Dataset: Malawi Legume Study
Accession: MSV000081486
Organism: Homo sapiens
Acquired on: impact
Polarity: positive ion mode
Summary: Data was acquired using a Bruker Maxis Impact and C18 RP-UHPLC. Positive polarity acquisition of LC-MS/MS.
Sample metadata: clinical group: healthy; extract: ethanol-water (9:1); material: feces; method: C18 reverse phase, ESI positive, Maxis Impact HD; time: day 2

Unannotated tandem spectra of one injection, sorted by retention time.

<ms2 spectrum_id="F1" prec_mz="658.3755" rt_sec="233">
<mz>80.055 89.055 102.068 117.094 124.080 133.084 155.098 165.077 166.089 177.067 177.112 188.096 210.124 211.124 221.135 254.146 269.085 280.109 329.406 335.293 342.191 368.196 381.236 387.671 565.448 574.060 576.292 615.962 633.070 638.707 649.130 651.390 653.068 653.372 656.714 658.373</mz>
<rel>0.379 0.341 0.192 0.330 0.176 1.000 0.362 0.209 0.753 0.209 0.516 0.319 0.374 0.209 0.319 0.231 0.170 0.176 0.225 0.176 0.187 0.181 0.291 0.181 0.269 0.187 0.176 0.291 0.170 0.181 0.176 0.275 0.258 0.302 0.247 0.692</rel>
</ms2>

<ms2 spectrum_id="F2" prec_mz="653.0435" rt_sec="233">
<mz>80.054 87.043 89.058 90.062 102.068 133.084 142.086 143.069 144.073 155.100 166.086 175.092 175.947 177.110 188.097 189.107 199.121 203.128 217.065 221.140 243.155 254.133 265.163 276.143 299.174 320.200 322.185 323.845 327.200 337.092 367.866 368.205 373.211 391.389 464.159 648.875</mz>
<rel>0.221 0.077 0.406 0.066 0.204 1.000 0.070 0.113 0.121 0.174 0.177 0.074 0.085 0.738 0.072 0.064 0.143 0.079 0.074 0.315 0.068 0.115 0.168 0.087 0.070 0.094 0.134 0.123 0.077 0.077 0.072 0.083 0.072 0.085 0.098 0.068</rel>
</ms2>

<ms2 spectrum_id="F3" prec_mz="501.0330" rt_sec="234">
<mz>80.055 89.058 90.061 102.068 124.078 133.083 143.063 144.077 146.032 146.092 155.100 164.105 166.088 177.111 188.102 189.121 190.107 214.119 219.116 251.078 254.142 258.846 265.146 267.788 271.183 276.141 277.097 283.174 397.236 457.677 499.015 499.283 501.031</mz>
<rel>0.184 0.894 0.134 0.262 0.464 1.000 0.089 0.249 0.131 0.302 0.165 0.262 0.235 0.609 0.137 0.095 0.154 0.092 0.109 0.156 0.131 0.095 0.095 0.087 0.095 0.089 0.103 0.137 0.148 0.089 0.098 0.209 0.251</rel>
</ms2>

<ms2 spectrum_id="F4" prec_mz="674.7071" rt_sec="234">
<mz>89.041 89.059 102.069 123.116 133.083 144.073 146.100 168.101 177.109 188.100 199.122 212.136 221.141 232.131 243.154 254.138 258.122 258.157 272.922 299.164 331.207 407.173 484.751 567.595 583.455 595.245 659.904 667.708 672.704 673.067 674.715</mz>
<rel>0.076 0.275 0.144 0.056 0.428 0.067 0.062 0.113 0.195 0.075 0.058 0.055 0.144 0.117 0.062 0.122 0.060 0.058 0.055 0.067 0.064 0.060 0.055 0.055 0.064 0.062 0.084 0.066 0.120 0.177 1.000</rel>
</ms2>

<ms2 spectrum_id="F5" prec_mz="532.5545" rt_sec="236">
<mz>80.054 89.059 90.066 124.079 133.084 144.079 155.101 166.091 177.112 188.102 204.037 210.116 221.137 222.804 243.121 246.781 254.143 276.156 279.817 281.909 309.199 354.776 398.492 443.089 461.312 530.782 531.026 532.550</mz>
<rel>0.338 0.920 0.291 0.418 0.511 0.776 0.371 0.490 1.000 0.494 0.173 0.169 0.456 0.224 0.245 0.194 0.266 0.304 0.173 0.215 0.181 0.190 0.203 0.177 0.207 0.312 0.316 0.321</rel>
</ms2>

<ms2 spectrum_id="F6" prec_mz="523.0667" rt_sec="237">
<mz>80.055 89.060 102.069 111.076 117.091 124.080 125.085 131.073 133.066 133.086 146.094 155.101 156.096 161.109 164.103 166.091 171.109 177.112 178.116 183.851 199.125 208.122 221.140 251.101 258.155 277.097 277.817 338.866 393.218 467.040 475.476 481.275 504.314 505.321 516.045 521.300</mz>
<rel>0.206 1.000 0.495 0.192 0.070 0.521 0.097 0.099 0.101 0.959 0.559 0.521 0.088 0.065 0.075 0.099 0.071 0.584 0.135 0.060 0.289 0.062 0.427 0.080 0.065 0.065 0.062 0.075 0.078 0.071 0.075 0.063 0.078 0.073 0.063 0.065</rel>
</ms2>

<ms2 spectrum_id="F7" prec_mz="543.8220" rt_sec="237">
<mz>80.057 89.060 90.064 102.069 103.070 117.090 121.056 124.083 133.087 139.054 144.078 153.087 155.098 164.100 166.090 168.104 177.112 188.108 190.127 199.097 207.054 210.120 221.111 232.128 235.830 254.146 353.215 393.202 397.239 429.667 469.234 532.283</mz>
<rel>0.169 0.924 0.132 0.507 0.169 0.271 0.132 0.299 1.000 0.127 0.377 0.118 0.223 0.271 0.620 0.135 0.473 0.352 0.132 0.158 0.124 0.346 0.124 0.383 0.163 0.414 0.132 0.124 0.115 0.113 0.141 0.146</rel>
</ms2>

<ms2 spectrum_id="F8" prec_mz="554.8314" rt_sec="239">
<mz>80.055 87.041 89.034 89.060 102.066 124.080 133.087 144.077 146.095 155.100 166.091 168.106 177.115 188.102 190.119 193.103 199.128 210.116 219.105 221.141 232.130 235.798 250.173 254.143 301.164 309.184 335.697 353.209 437.244 499.313 552.788</mz>
<rel>0.186 0.084 0.078 1.000 0.251 0.343 0.997 0.084 0.151 0.304 0.218 0.101 0.485 0.377 0.078 0.084 0.222 0.147 0.083 0.242 0.081 0.106 0.078 0.175 0.094 0.086 0.072 0.092 0.090 0.076 0.073</rel>
</ms2>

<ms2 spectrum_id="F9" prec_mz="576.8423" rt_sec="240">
<mz>80.054 87.046 89.060 102.072 117.089 124.079 131.072 133.088 144.079 146.091 166.090 175.090 177.003 177.113 178.117 188.104 212.138 221.141 232.131 243.151 250.807 257.822 265.162 277.091 309.192 335.016 342.962 349.192 478.145 569.323</mz>
<rel>0.167 0.228 0.547 0.089 0.090 0.161 0.080 1.000 0.260 0.100 0.140 0.128 0.072 0.489 0.123 0.186 0.079 0.200 0.378 0.131 0.085 0.110 0.080 0.085 0.115 0.071 0.071 0.115 0.092 0.082</rel>
</ms2>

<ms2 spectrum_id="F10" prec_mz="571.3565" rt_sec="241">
<mz>80.057 87.046 89.060 102.068 117.090 122.066 124.080 131.072 133.087 138.084 146.095 155.101 166.090 175.149 177.114 178.120 186.117 188.113 190.126 199.126 210.120 212.134 221.143 227.114 232.130 239.143 254.147 257.819 287.148 305.158 355.272 373.275 411.235 435.239 492.190 528.213</mz>
<rel>0.285 0.081 0.616 0.182 0.107 0.099 0.221 0.095 1.000 0.112 0.134 0.157 0.399 0.103 0.769 0.099 0.097 0.124 0.087 0.219 0.229 0.097 0.234 0.083 0.207 0.103 0.298 0.089 0.118 0.081 0.089 0.178 0.114 0.083 0.081 0.093</rel>
</ms2>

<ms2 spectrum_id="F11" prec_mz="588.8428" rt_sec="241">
<mz>89.061 91.066 102.069 111.075 124.082 133.087 144.079 146.095 155.102 164.104 166.092 168.107 175.093 177.114 188.106 189.045 190.125 199.130 199.928 210.116 221.117 221.140 222.147 232.128 243.150 265.140 265.164 276.158 279.831 287.173 331.176 343.168 344.186 371.228 463.212 588.836</mz>
<rel>1.000 0.068 0.193 0.055 0.239 0.601 0.224 0.381 0.283 0.114 0.209 0.227 0.083 0.396 0.129 0.069 0.093 0.096 0.062 0.122 0.065 0.408 0.062 0.127 0.109 0.063 0.067 0.108 0.086 0.063 0.071 0.249 0.055 0.061 0.058 0.321</rel>
</ms2>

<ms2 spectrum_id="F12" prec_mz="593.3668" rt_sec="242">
<mz>80.055 87.039 89.061 102.069 103.102 124.082 133.087 137.065 144.075 146.096 155.102 166.091 168.108 175.096 177.113 188.106 190.126 193.115 199.099 199.126 207.054 210.119 212.134 221.138 232.132 243.160 251.085 254.145 265.178 266.167 301.841 309.168 343.171 466.269 487.664 591.327</mz>
<rel>0.167 0.039 0.485 0.131 0.046 0.441 1.000 0.047 0.062 0.161 0.124 0.213 0.085 0.075 0.337 0.168 0.099 0.066 0.047 0.139 0.055 0.166 0.064 0.180 0.107 0.066 0.055 0.098 0.047 0.039 0.054 0.050 0.169 0.041 0.039 0.102</rel>
</ms2>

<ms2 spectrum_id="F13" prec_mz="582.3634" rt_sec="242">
<mz>89.060 102.072 110.886 111.072 117.091 124.080 125.066 133.087 141.069 155.100 165.089 166.091 168.106 177.116 178.114 188.103 190.118 197.014 199.128 207.797 210.118 213.790 214.071 221.139 232.135 235.817 236.128 237.140 238.145 241.135 251.092 254.148 281.174 300.192 306.173 371.227</mz>
<rel>1.000 0.255 0.090 0.124 0.163 0.386 0.085 0.726 0.090 0.165 0.090 0.333 0.087 0.922 0.126 0.420 0.092 0.085 0.226 0.097 0.238 0.087 0.087 0.163 0.124 0.102 0.095 0.097 0.136 0.102 0.083 0.090 0.104 0.087 0.083 0.090</rel>
</ms2>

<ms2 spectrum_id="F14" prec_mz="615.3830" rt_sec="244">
<mz>77.903 80.057 87.045 89.062 90.065 102.068 117.092 124.082 133.087 134.089 135.089 144.053 144.079 146.094 155.102 166.093 168.110 177.114 178.116 188.104 190.122 199.124 209.102 210.125 221.117 221.143 232.135 236.810 243.151 254.140 265.170 276.158 283.180 302.181 349.185 437.238</mz>
<rel>0.075 0.242 0.157 0.792 0.084 0.127 0.141 0.304 1.000 0.089 0.079 0.074 0.388 0.411 0.346 0.388 0.171 0.754 0.087 0.119 0.089 0.365 0.082 0.202 0.089 0.247 0.217 0.080 0.189 0.149 0.194 0.089 0.122 0.129 0.124 0.077</rel>
</ms2>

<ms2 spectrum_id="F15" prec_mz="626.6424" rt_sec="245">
<mz>80.055 88.049 89.061 102.070 117.093 124.079 131.076 133.088 144.078 146.095 155.099 161.065 166.092 168.111 175.101 177.115 188.106 190.122 199.125 210.120 212.136 221.143 232.135 243.154 254.145 269.939 276.160 287.166 287.947 298.170 353.221 456.995 541.016 623.042 624.040 625.059</mz>
<rel>0.228 0.093 0.989 0.357 0.224 0.230 0.109 1.000 0.380 0.217 0.224 0.093 0.271 0.170 0.116 0.892 0.241 0.114 0.250 0.246 0.095 0.241 0.158 0.261 0.130 0.116 0.173 0.093 0.106 0.099 0.111 0.108 0.098 0.930 0.367 0.109</rel>
</ms2>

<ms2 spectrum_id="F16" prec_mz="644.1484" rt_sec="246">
<mz>80.055 87.046 89.061 102.070 117.090 124.083 131.072 133.088 144.080 146.096 155.101 164.112 166.093 168.110 175.098 177.114 178.116 188.107 190.123 199.128 207.057 210.121 212.135 221.140 232.131 233.794 243.156 254.147 265.169 283.174 287.688 303.668 309.192 327.208 397.242 642.634</mz>
<rel>0.085 0.122 0.614 0.092 0.036 0.209 0.064 1.000 0.047 0.146 0.234 0.073 0.082 0.090 0.041 0.499 0.039 0.045 0.099 0.145 0.039 0.051 0.084 0.216 0.080 0.036 0.096 0.066 0.114 0.041 0.033 0.036 0.084 0.042 0.038 0.049</rel>
</ms2>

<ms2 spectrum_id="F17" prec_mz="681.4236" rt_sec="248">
<mz>80.053 87.043 88.048 89.061 102.069 117.093 124.083 131.071 133.087 144.078 146.086 155.102 164.106 166.095 168.114 177.115 178.119 188.106 190.120 199.128 210.120 219.124 221.143 232.133 245.146 254.147 263.147 265.168 276.160 279.820 283.184 353.211 397.239 577.137 657.370 679.733</mz>
<rel>0.139 0.132 0.058 1.000 0.244 0.067 0.334 0.051 0.658 0.063 0.055 0.158 0.074 0.204 0.084 0.455 0.055 0.136 0.052 0.111 0.165 0.055 0.310 0.076 0.051 0.083 0.052 0.132 0.145 0.054 0.053 0.053 0.067 0.052 0.070 0.058</rel>
</ms2>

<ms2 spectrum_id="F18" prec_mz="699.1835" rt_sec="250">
<mz>80.055 87.046 89.061 102.068 113.063 117.093 124.082 131.073 133.087 134.089 144.079 146.096 155.101 164.106 166.097 168.109 175.094 177.114 178.118 190.125 199.129 207.059 212.131 219.126 221.140 230.148 237.144 243.155 257.813 265.164 279.827 309.197 353.219 415.254 485.309 661.406</mz>
<rel>0.200 0.204 0.714 0.257 0.056 0.112 0.248 0.144 1.000 0.076 0.096 0.179 0.289 0.047 0.079 0.167 0.086 0.888 0.063 0.165 0.291 0.048 0.074 0.057 0.573 0.050 0.043 0.118 0.046 0.128 0.054 0.066 0.055 0.046 0.063 0.046</rel>
</ms2>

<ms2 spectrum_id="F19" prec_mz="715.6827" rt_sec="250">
<mz>80.055 87.046 89.061 102.068 117.097 124.084 131.071 133.087 134.091 144.075 146.096 155.099 166.094 168.106 177.113 178.112 188.104 190.120 199.123 210.118 219.120 221.143 232.131 243.152 250.837 251.089 254.144 265.169 276.162 287.180 287.690 301.841 309.190 348.205 397.246 701.396</mz>
<rel>0.106 0.260 1.000 0.201 0.057 0.264 0.083 0.934 0.109 0.147 0.202 0.210 0.168 0.124 0.877 0.078 0.270 0.138 0.194 0.185 0.104 0.323 0.077 0.143 0.057 0.064 0.086 0.160 0.131 0.094 0.055 0.056 0.069 0.065 0.056 0.099</rel>
</ms2>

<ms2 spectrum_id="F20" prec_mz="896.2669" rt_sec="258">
<mz>80.053 87.042 89.059 102.066 117.091 124.079 131.068 133.085 134.089 144.075 146.090 155.097 161.116 166.089 168.106 177.111 188.101 190.117 199.124 212.130 221.137 232.128 234.148 239.144 243.149 265.164 283.173 299.136 309.191 353.210 397.240 617.377 890.525 893.529 894.530 896.269</mz>
<rel>0.120 0.220 0.617 0.081 0.097 0.108 0.052 1.000 0.048 0.072 0.121 0.055 0.071 0.046 0.084 0.439 0.044 0.062 0.102 0.050 0.333 0.073 0.038 0.053 0.130 0.158 0.044 0.056 0.053 0.045 0.060 0.055 0.045 0.042 0.063 0.128</rel>
</ms2>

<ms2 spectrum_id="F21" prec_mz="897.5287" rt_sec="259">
<mz>80.054 87.042 89.058 102.065 113.058 117.090 124.079 131.068 133.084 134.087 146.093 155.096 166.087 168.105 175.096 177.110 178.112 190.116 199.123 212.130 219.119 221.136 234.143 243.150 265.160 287.173 309.187 353.214 397.239 529.316 894.533 894.768 895.029 895.273 895.761 896.015</mz>
<rel>0.091 0.174 0.743 0.145 0.062 0.187 0.139 0.152 1.000 0.073 0.187 0.132 0.058 0.156 0.138 0.749 0.077 0.064 0.241 0.094 0.110 0.395 0.081 0.173 0.244 0.095 0.085 0.070 0.062 0.059 0.084 0.083 0.100 0.062 0.168 0.234</rel>
</ms2>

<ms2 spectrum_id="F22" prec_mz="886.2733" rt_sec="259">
<mz>80.053 87.042 89.059 90.059 102.067 113.058 117.089 124.078 131.070 133.084 134.085 146.089 155.096 166.087 168.104 177.110 178.113 188.097 190.121 199.122 221.136 222.139 234.146 243.148 251.073 254.139 265.163 309.186 331.203 353.211 397.232 883.247 883.515 883.766 884.021 884.753</mz>
<rel>0.074 0.146 0.721 0.049 0.125 0.070 0.141 0.242 0.075 1.000 0.048 0.056 0.204 0.049 0.132 0.650 0.074 0.056 0.078 0.138 0.315 0.052 0.092 0.199 0.061 0.091 0.228 0.098 0.066 0.057 0.056 0.048 0.086 0.067 0.061 0.133</rel>
</ms2>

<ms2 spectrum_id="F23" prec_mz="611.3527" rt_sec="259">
<mz>80.053 87.042 89.058 90.062 102.066 107.068 111.072 113.058 117.089 124.079 131.068 133.084 134.088 144.075 146.092 155.097 166.088 168.105 175.092 177.110 178.112 188.101 190.117 199.123 210.113 212.130 219.117 221.135 232.127 243.149 254.140 265.161 276.152 283.170 309.186 569.307</mz>
<rel>0.181 0.173 0.825 0.023 0.351 0.027 0.037 0.033 0.089 0.403 0.069 1.000 0.064 0.095 0.328 0.231 0.120 0.193 0.075 0.671 0.058 0.112 0.087 0.204 0.083 0.046 0.026 0.289 0.065 0.090 0.052 0.083 0.028 0.029 0.040 0.026</rel>
</ms2>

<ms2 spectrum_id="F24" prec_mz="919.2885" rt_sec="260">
<mz>87.042 89.058 102.065 117.089 124.078 131.068 133.083 134.087 144.075 146.094 155.097 166.086 168.104 175.094 177.108 178.110 188.102 190.117 199.120 210.110 219.123 221.135 243.148 265.161 283.170 287.180 309.181 353.210 397.236 485.286 529.316 573.342 916.791 917.028 917.284 917.771</mz>
<rel>0.214 0.726 0.236 0.283 0.261 0.103 1.000 0.123 0.077 0.160 0.116 0.063 0.113 0.109 0.818 0.065 0.085 0.115 0.177 0.067 0.082 0.485 0.093 0.253 0.079 0.073 0.097 0.099 0.076 0.081 0.065 0.079 0.094 0.178 0.095 0.103</rel>
</ms2>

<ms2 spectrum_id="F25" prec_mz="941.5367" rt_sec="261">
<mz>87.040 89.057 113.056 117.086 124.077 131.068 133.082 134.085 146.089 155.093 161.114 166.086 168.103 175.089 177.107 190.117 199.120 210.115 219.116 221.132 234.138 243.146 265.158 283.168 287.174 309.186 353.211 397.237 485.288 529.314 938.793 939.045 939.284 939.533 939.786 940.021</mz>
<rel>0.135 0.656 0.054 0.168 0.195 0.116 1.000 0.057 0.084 0.077 0.115 0.083 0.075 0.075 0.671 0.069 0.146 0.053 0.055 0.289 0.089 0.190 0.325 0.073 0.079 0.094 0.103 0.104 0.069 0.062 0.123 0.118 0.090 0.083 0.184 0.240</rel>
</ms2>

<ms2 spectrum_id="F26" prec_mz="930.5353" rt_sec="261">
<mz>80.053 87.041 89.057 102.065 117.087 124.076 133.082 146.089 155.094 168.102 175.087 177.108 190.115 199.118 219.118 221.132 239.143 243.122 243.147 251.071 265.159 287.170 309.182 320.672 329.865 353.201 426.917 485.272 529.314 926.785 927.513 927.777 928.045 928.277 928.772 929.023</mz>
<rel>0.072 0.278 0.667 0.153 0.081 0.172 1.000 0.070 0.133 0.184 0.082 0.519 0.065 0.144 0.055 0.304 0.052 0.062 0.157 0.059 0.107 0.110 0.148 0.054 0.050 0.076 0.050 0.066 0.056 0.085 0.087 0.061 0.049 0.092 0.117 0.105</rel>
</ms2>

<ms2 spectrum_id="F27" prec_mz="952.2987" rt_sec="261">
<mz>87.041 89.058 102.066 113.058 115.071 117.089 124.078 131.069 133.081 134.082 144.071 146.089 161.111 166.083 168.103 177.107 178.109 199.120 212.131 219.117 221.131 243.145 254.136 265.155 283.161 287.165 309.182 375.216 529.307 573.335 949.519 949.567 950.045 950.304 950.560 950.785</mz>
<rel>0.191 0.750 0.116 0.072 0.062 0.143 0.191 0.079 1.000 0.082 0.063 0.162 0.073 0.056 0.092 0.624 0.082 0.235 0.058 0.085 0.392 0.134 0.057 0.094 0.076 0.079 0.101 0.063 0.060 0.056 0.082 0.065 0.110 0.146 0.118 0.171</rel>
</ms2>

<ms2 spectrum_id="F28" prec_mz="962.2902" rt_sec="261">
<mz>80.054 87.041 89.057 113.055 117.087 124.077 131.065 133.082 144.074 146.089 161.114 168.106 175.095 177.106 188.102 199.120 210.112 212.128 221.132 233.066 243.145 254.140 265.156 283.166 287.136 287.170 309.185 318.192 353.206 441.260 516.316 958.803 959.807 960.533 960.788 962.294</mz>
<rel>0.077 0.199 1.000 0.080 0.174 0.069 0.079 0.704 0.125 0.144 0.159 0.068 0.163 0.578 0.112 0.158 0.113 0.104 0.245 0.070 0.097 0.115 0.187 0.121 0.089 0.074 0.097 0.077 0.070 0.094 0.087 0.103 0.072 0.116 0.141 0.392</rel>
</ms2>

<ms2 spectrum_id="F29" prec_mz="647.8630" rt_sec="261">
<mz>80.052 87.041 89.057 90.061 102.065 113.056 117.087 124.077 131.066 133.082 134.086 144.073 146.089 155.095 164.100 166.085 168.102 175.091 177.107 178.109 188.098 190.115 193.106 199.120 210.111 212.128 219.113 221.132 232.124 243.144 254.135 265.155 276.148 283.166 309.175 481.246</mz>
<rel>0.139 0.184 0.848 0.037 0.282 0.050 0.100 0.403 0.059 1.000 0.056 0.153 0.330 0.216 0.032 0.203 0.201 0.073 0.715 0.045 0.206 0.094 0.037 0.189 0.136 0.059 0.043 0.331 0.101 0.130 0.109 0.105 0.054 0.047 0.038 0.034</rel>
</ms2>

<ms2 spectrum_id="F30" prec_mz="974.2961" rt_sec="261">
<mz>87.041 89.056 113.055 117.089 124.073 131.064 133.081 146.088 155.094 159.098 161.110 175.090 177.105 199.120 221.130 243.144 265.156 283.167 287.168 309.178 353.201 397.225 398.227 617.351 833.449 963.005 967.533 970.312 971.044 971.293 971.511 971.796 972.044 972.290 972.558 972.787</mz>
<rel>0.289 1.000 0.097 0.213 0.113 0.112 0.979 0.099 0.159 0.104 0.198 0.088 0.890 0.236 0.553 0.185 0.229 0.079 0.082 0.111 0.186 0.085 0.092 0.071 0.075 0.089 0.096 0.072 0.099 0.128 0.116 0.187 0.264 0.273 0.089 0.237</rel>
</ms2>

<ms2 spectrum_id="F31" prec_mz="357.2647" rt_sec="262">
<mz>81.068 83.048 105.066 119.079 120.081 121.094 133.095 137.095 145.042 145.094 147.107 149.129 159.114 161.127 163.136 175.140 189.155 192.101 193.112 195.131 201.158 202.159 215.172 238.998 239.173 256.221 256.951 257.217 263.224 264.178 314.124 339.213 339.257 350.998 355.276 357.262</mz>
<rel>0.065 0.061 0.051 0.100 0.063 0.161 0.080 0.049 0.067 0.161 0.049 0.108 0.061 0.118 0.051 0.065 0.059 0.051 0.131 0.212 0.118 0.104 0.112 0.067 0.069 0.053 0.082 0.078 0.051 0.049 0.065 0.051 0.076 0.061 0.096 1.000</rel>
</ms2>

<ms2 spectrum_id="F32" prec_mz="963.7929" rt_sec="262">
<mz>80.051 87.042 89.056 102.063 113.053 117.088 124.075 133.081 142.090 144.072 146.090 155.095 161.111 166.081 175.090 177.106 212.125 221.130 243.143 263.137 265.162 309.180 339.163 353.203 409.233 573.338 579.334 736.422 956.514 957.045 960.537 961.023 961.777 961.836 962.020 962.283</mz>
<rel>0.081 0.122 1.000 0.203 0.081 0.142 0.257 0.872 0.074 0.194 0.153 0.110 0.181 0.085 0.165 0.628 0.139 0.115 0.114 0.110 0.249 0.218 0.075 0.106 0.092 0.094 0.079 0.092 0.079 0.108 0.107 0.089 0.094 0.096 0.165 0.224</rel>
</ms2>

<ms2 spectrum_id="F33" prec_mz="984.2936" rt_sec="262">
<mz>87.042 89.055 102.064 113.051 115.074 117.082 124.075 133.080 142.932 144.073 146.089 155.091 175.086 177.105 178.105 199.093 221.124 232.126 243.148 265.160 309.177 353.204 472.545 595.312 689.632 775.226 981.825 982.592 984.285</mz>
<rel>0.197 0.771 0.197 0.138 0.081 0.071 0.328 1.000 0.126 0.297 0.107 0.112 0.178 0.655 0.090 0.098 0.326 0.078 0.156 0.207 0.168 0.158 0.093 0.115 0.098 0.081 0.093 0.093 0.433</rel>
</ms2>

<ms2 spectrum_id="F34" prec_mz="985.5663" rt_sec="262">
<mz>80.052 87.039 89.055 113.058 117.087 118.091 124.077 133.082 134.083 144.073 146.089 168.100 175.092 177.106 199.119 221.128 233.065 265.155 283.167 287.168 309.181 372.227 375.187 449.989 494.297 517.197 592.320 975.013 982.062 982.562 982.757 982.808 983.316 983.532 983.789 984.034</mz>
<rel>0.101 0.184 0.521 0.054 0.085 0.052 0.155 1.000 0.094 0.059 0.076 0.066 0.161 0.426 0.205 0.149 0.052 0.172 0.072 0.088 0.079 0.066 0.082 0.056 0.063 0.055 0.056 0.078 0.073 0.157 0.060 0.105 0.133 0.106 0.259 0.160</rel>
</ms2>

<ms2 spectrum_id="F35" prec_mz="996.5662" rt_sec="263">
<mz>87.041 89.055 117.087 120.072 124.075 131.064 133.081 144.071 146.088 166.082 175.093 177.106 199.117 207.042 210.111 221.133 239.140 243.142 265.154 283.160 309.185 327.198 353.212 747.881 771.952 802.424 815.433 890.973 986.382 993.286 993.816 994.079 994.296 994.546 994.812 995.064</mz>
<rel>0.212 0.290 0.116 0.074 0.212 0.180 1.000 0.144 0.149 0.126 0.113 0.305 0.081 0.062 0.140 0.192 0.066 0.164 0.090 0.063 0.063 0.071 0.063 0.066 0.077 0.114 0.071 0.066 0.074 0.180 0.135 0.137 0.069 0.075 0.116 0.143</rel>
</ms2>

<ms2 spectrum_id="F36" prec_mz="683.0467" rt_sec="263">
<mz>80.052 87.040 89.057 102.064 117.086 124.076 131.065 133.081 134.084 144.073 146.088 155.094 166.084 168.102 175.087 177.106 178.109 188.096 190.115 199.118 210.109 212.124 221.130 222.134 232.121 243.142 251.070 254.134 265.153 276.147 309.173 613.316 679.366 679.523 679.695 679.866</mz>
<rel>0.186 0.160 0.937 0.186 0.126 0.373 0.065 1.000 0.061 0.193 0.292 0.148 0.239 0.135 0.101 0.725 0.076 0.197 0.142 0.116 0.115 0.063 0.249 0.050 0.134 0.075 0.061 0.124 0.104 0.046 0.054 0.051 0.101 0.065 0.075 0.047</rel>
</ms2>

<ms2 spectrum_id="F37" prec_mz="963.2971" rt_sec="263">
<mz>87.041 89.056 117.086 124.077 133.082 134.081 137.058 155.099 161.109 177.103 199.117 212.128 221.126 243.143 267.174 278.176 406.707 418.250 463.783 495.187 572.784 573.329 671.041 742.184 757.638 761.910 837.520 837.894 853.799 868.503 947.242 952.011 959.559 960.532 961.031 961.304</mz>
<rel>0.265 0.458 0.112 0.107 1.000 0.122 0.099 0.163 0.107 0.270 0.140 0.107 0.216 0.132 0.102 0.094 0.092 0.099 0.089 0.092 0.089 0.102 0.125 0.150 0.102 0.140 0.089 0.122 0.109 0.137 0.092 0.112 0.089 0.155 0.181 0.153</rel>
</ms2>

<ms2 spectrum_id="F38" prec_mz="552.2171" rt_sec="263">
<mz>80.053 87.041 89.058 90.060 102.065 111.069 113.057 117.087 124.077 131.068 133.083 134.087 142.086 144.072 146.091 155.096 164.100 166.086 168.102 175.092 177.108 178.110 188.099 199.120 210.110 221.136 232.126 243.148 265.158 395.218 413.226 431.234 493.182 511.191 529.199 530.209</mz>
<rel>0.192 0.148 0.881 0.073 0.323 0.067 0.039 0.072 0.502 0.052 1.000 0.060 0.043 0.034 0.302 0.320 0.073 0.104 0.159 0.091 0.555 0.035 0.101 0.130 0.047 0.121 0.088 0.045 0.087 0.044 0.071 0.055 0.058 0.079 0.273 0.086</rel>
</ms2>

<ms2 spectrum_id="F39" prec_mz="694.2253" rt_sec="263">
<mz>80.053 87.041 89.058 90.060 102.065 117.088 124.078 131.067 133.083 134.085 144.072 146.090 155.095 166.086 168.103 175.089 177.108 178.111 188.099 190.115 199.094 199.120 210.110 212.128 221.132 232.123 243.148 254.137 265.156 276.152 283.166 287.162 309.178 320.167 353.203 481.247</mz>
<rel>0.158 0.264 0.896 0.046 0.183 0.097 0.288 0.060 1.000 0.061 0.161 0.297 0.229 0.175 0.160 0.055 0.735 0.054 0.150 0.071 0.049 0.124 0.152 0.075 0.273 0.096 0.093 0.115 0.118 0.046 0.045 0.046 0.067 0.038 0.049 0.043</rel>
</ms2>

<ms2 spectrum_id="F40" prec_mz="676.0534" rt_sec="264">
<mz>80.052 87.042 89.058 102.065 107.066 113.057 117.088 124.078 131.066 133.083 134.086 144.072 146.090 155.095 166.084 168.103 175.090 177.107 178.111 188.098 190.114 199.121 210.109 212.128 219.114 221.133 232.126 243.145 254.136 265.156 276.149 298.166 309.185 375.186 397.226 613.327</mz>
<rel>0.208 0.194 0.818 0.261 0.032 0.050 0.128 0.376 0.079 1.000 0.080 0.104 0.272 0.202 0.125 0.175 0.081 0.603 0.046 0.120 0.104 0.177 0.080 0.035 0.037 0.310 0.109 0.081 0.059 0.119 0.050 0.030 0.034 0.031 0.030 0.031</rel>
</ms2>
